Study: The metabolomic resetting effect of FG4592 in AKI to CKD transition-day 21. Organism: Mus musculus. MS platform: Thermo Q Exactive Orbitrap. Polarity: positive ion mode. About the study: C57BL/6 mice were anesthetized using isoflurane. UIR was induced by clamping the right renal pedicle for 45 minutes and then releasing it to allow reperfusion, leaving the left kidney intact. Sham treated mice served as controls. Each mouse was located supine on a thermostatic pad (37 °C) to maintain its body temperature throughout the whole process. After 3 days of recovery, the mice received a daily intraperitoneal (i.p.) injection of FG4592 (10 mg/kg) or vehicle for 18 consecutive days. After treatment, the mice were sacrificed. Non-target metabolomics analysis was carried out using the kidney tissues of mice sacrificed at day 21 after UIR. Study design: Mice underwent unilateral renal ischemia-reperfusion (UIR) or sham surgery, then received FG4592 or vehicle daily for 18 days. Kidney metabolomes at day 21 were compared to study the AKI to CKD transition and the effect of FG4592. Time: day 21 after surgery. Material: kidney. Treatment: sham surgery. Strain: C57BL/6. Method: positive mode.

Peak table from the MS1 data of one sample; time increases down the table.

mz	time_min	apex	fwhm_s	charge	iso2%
152.1	2.59	1.9e6	6	-	-
410.3	2.59	1.8e6	12	1	-
101.1	2.59	1.7e6	6	-	-
183.0	2.59	9.0e5	9	-	-
158.1	2.59	7.0e5	12	1	-
140.1	2.59	4.6e5	16	-	-
169.0	2.59	4.1e5	9	-	-
133.1	2.59	3.9e5	10	-	-
229.1	2.59	3.0e5	13	-	-
174.1	2.59	2.3e5	41	-	-
115.1	2.59	2.2e5	28	-	-
199.2	2.62	1.6e6	39	-	-
150.1	2.62	1.6e6	12	-	-
144.1	2.62	1.1e6	26	-	-
205.1	2.62	7.7e5	10	-	-
247.1	2.62	4.2e5	7	-	-
99.0	2.62	3.4e5	35	-	-
249.1	2.62	3.3e5	22	-	-
169.1	2.62	3.2e5	23	-	-
331.3	2.62	3.0e5	145	-	-
112.1	2.62	3.0e5	51	1	-
187.1	2.62	3.0e5	13	-	-
188.1	2.62	2.3e5	19	-	-
164.1	2.62	2.1e5	16	-	-
268.1	2.64	1.2e6	9	1	18
130.1	2.64	9.1e5	16	1	25
114.1	2.64	7.7e5	9	-	-
237.2	2.64	5.0e5	7	-	-
206.1	2.64	4.3e5	18	-	-
153.1	2.64	4.1e5	12	-	-
127.1	2.64	2.3e5	14	-	-
179.1	2.64	2.3e5	13	-	-
215.1	2.64	2.1e5	9	-	-
159.0	2.67	1.7e6	19	-	-
128.1	2.67	1.6e6	24	-	-
144.1	2.67	1.5e6	9	-	-
149.0	2.67	7.7e5	172	-	-
325.2	2.67	7.5e5	10	-	-
115.0	2.67	6.4e5	17	-	-
285.1	2.67	3.6e5	9	-	-
83.1	2.67	3.2e5	6	-	-
84.1	2.67	2.9e5	45	-	-
155.1	2.67	2.8e5	29	-	-
184.1	2.67	2.2e5	23	-	-
129.1	2.69	9.2e5	6	-	-
140.1	2.69	4.4e5	7	-	-
215.1	2.69	3.8e5	6	-	-
288.2	2.69	2.9e5	7	-	-
127.0	2.71	2.2e6	7	-	-
171.1	2.71	2.1e6	13	1	5
155.0	2.71	7.4e5	7	-	-
114.1	2.71	6.7e5	7	-	-
160.1	2.71	6.3e5	21	-	-
112.1	2.71	3.1e5	54	1	-
202.2	2.71	2.5e5	12	-	-
284.1	2.74	3.9e6	15	-	-
152.1	2.74	3.0e6	13	1	-
273.1	2.74	2.1e6	7	-	-
144.1	2.74	1.7e6	4	-	-
114.1	2.74	7.8e5	15	-	-
153.0	2.74	6.8e5	7	-	-
119.1	2.74	6.8e5	28	-	-
204.1	2.74	6.3e5	21	1	-
182.1	2.74	4.7e5	13	1	-
182.1	2.74	4.2e5	10	-	-
229.2	2.74	3.8e5	16	-	-
147.1	2.74	2.7e5	4	-	-
117.1	2.74	2.3e5	24	-	-
254.0	2.74	2.1e5	6	-	-
145.0	2.76	2.3e6	10	-	-
138.0	2.76	2.2e6	9	-	-
102.0	2.76	1.2e6	9	-	-
405.1	2.76	5.0e5	9	-	-
125.1	2.76	3.7e5	22	-	-
200.2	2.76	2.3e5	13	-	-
194.1	2.76	2.2e5	15	-	-
239.1	2.79	3.6e6	9	1	-
156.0	2.79	7.3e5	7	-	-
151.1	2.79	6.2e5	16	-	-
120.1	2.79	5.0e5	12	-	-
288.2	2.79	4.7e5	7	-	-
156.1	2.79	3.6e5	28	-	-
115.1	2.79	2.6e5	10	-	-
155.1	2.79	2.2e5	19	-	-
205.1	2.81	2.6e6	6	-	-
228.1	2.81	2.2e6	7	-	-
144.1	2.81	1.3e6	9	-	-
99.1	2.81	4.4e5	22	-	-
142.1	2.81	3.9e5	12	-	-
153.1	2.81	3.8e5	9	-	-
211.1	2.81	2.6e5	32	-	-
182.1	2.81	2.2e5	7	-	-
199.2	2.84	1.6e6	8	-	-
159.0	2.84	1.5e6	9	-	-
128.1	2.84	1.3e6	6	-	-
160.0	2.84	7.4e5	9	-	-
151.1	2.84	4.2e5	8	-	-
169.1	2.84	3.1e5	22	-	-
300.1	2.84	2.6e5	13	-	-
152.1	2.86	1.3e6	6	1	-
131.1	2.86	1.3e6	8	-	-
129.1	2.86	1.0e6	12	-	-
130.1	2.86	8.1e5	6	-	-
156.0	2.86	7.2e5	6	-	-
119.1	2.86	4.8e5	8	-	-
287.2	2.89	3.7e6	18	1	-
291.1	2.89	4.7e5	19	-	-
140.1	2.89	4.1e5	18	-	-
127.1	2.89	2.7e5	19	-	-
179.1	2.89	2.5e5	21	-	-
537.2	2.91	2.0e6	15	1	-
182.0	2.91	5.2e5	12	-	-
222.1	2.91	3.2e5	54	1	-
229.2	2.91	3.1e5	13	-	-
247.0	2.91	2.9e5	7	1	-
241.2	2.91	2.8e5	60	-	-
162.1	2.91	2.5e5	16	-	-
314.1	2.91	2.2e5	15	-	-
84.0	2.94	1.5e6	117	-	-
128.1	2.94	1.4e6	12	-	-
126.1	2.94	9.8e5	7	-	-
259.1	2.94	8.5e5	6	-	-
206.1	2.94	3.3e5	7	-	-
230.0	2.94	3.3e5	9	-	-
171.1	2.94	3.2e5	12	-	-
112.1	2.94	3.2e5	48	-	-
121.1	2.94	2.4e5	9	-	-
174.1	2.94	2.1e5	10	-	-
205.1	2.96	2.7e6	12	1	6
101.1	2.96	2.2e6	32	-	-
156.0	2.96	1.3e6	9	1	-
144.1	2.96	1.3e6	26	-	-
224.1	2.96	1.2e6	31	1	-
134.0	2.96	9.4e5	10	-	-
115.0	2.96	6.4e5	13	-	-
264.1	2.96	6.3e5	6	-	-
237.2	2.96	5.1e5	25	-	-
137.1	2.96	4.2e5	10	-	-
137.1	2.96	3.2e5	15	-	-
100.1	2.96	3.0e5	15	-	-
162.1	2.96	2.9e5	22	-	-
156.1	2.96	2.9e5	15	-	-
200.2	2.96	2.5e5	21	-	-
117.1	2.96	2.1e5	12	-	-
163.1	2.96	2.0e5	45	-	-
127.0	2.99	2.5e6	44	-	-
171.1	2.99	2.1e6	13	-	-
111.1	2.99	1.5e6	57	-	-
198.1	2.99	8.0e5	10	-	-
131.1	2.99	7.7e5	22	-	-
119.1	2.99	5.9e5	27	-	-
160.1	2.99	5.3e5	15	-	-
111.1	2.99	4.0e5	60	-	-
153.1	2.99	3.5e5	15	-	-
147.1	2.99	2.8e5	10	-	-
168.1	2.99	2.6e5	29	-	-
145.1	3.01	2.6e6	7	-	-
113.0	3.01	1.9e6	10	-	-
325.2	3.01	8.3e5	21	1	-
186.1	3.01	5.1e5	23	-	-
187.1	3.01	3.5e5	22	-	-
160.0	3.04	8.3e5	9	-	-
221.2	3.04	4.2e5	41	-	-
115.1	3.04	2.2e5	10	-	-
153.0	3.06	3.5e6	7	1	-
159.0	3.06	1.6e6	7	-	-
144.1	3.06	1.1e6	18	-	-
202.2	3.06	7.1e5	10	-	-
115.0	3.06	5.1e5	10	-	-
198.2	3.06	3.3e5	7	-	-
147.1	3.06	2.8e5	4	-	-
400.2	3.06	2.6e5	10	-	-
129.1	3.08	9.8e5	7	-	-
193.1	3.08	6.3e5	6	-	-
133.1	3.08	4.6e5	10	-	-
125.1	3.08	2.7e5	19	-	-
152.1	3.08	2.6e5	10	-	-
128.1	3.11	1.4e6	6	-	-
133.1	3.11	8.4e5	7	-	-
282.1	3.11	8.1e5	10	1	-
231.2	3.11	4.3e5	11	-	-
121.1	3.11	2.8e5	6	-	-
143.1	3.11	2.3e5	58	-	-
264.1	3.13	3.0e6	9	-	-
410.3	3.13	2.5e6	13	1	5
294.2	3.13	1.9e6	18	1	-
102.1	3.13	1.7e6	6	-	-
276.1	3.13	1.5e6	11	1	-
126.1	3.13	8.8e5	6	-	-
114.1	3.13	7.8e5	39	-	-
221.1	3.13	5.8e5	44	-	-
281.2	3.13	5.0e5	217	-	-
199.2	3.13	4.7e5	25	-	-
137.1	3.13	4.4e5	10	-	-
119.1	3.13	4.3e5	15	-	-
230.1	3.13	3.5e5	7	-	-
173.1	3.13	3.2e5	11	-	-
268.1	3.13	2.7e5	13	-	-
113.1	3.13	2.1e5	16	-	-
145.0	3.16	2.6e6	10	-	-
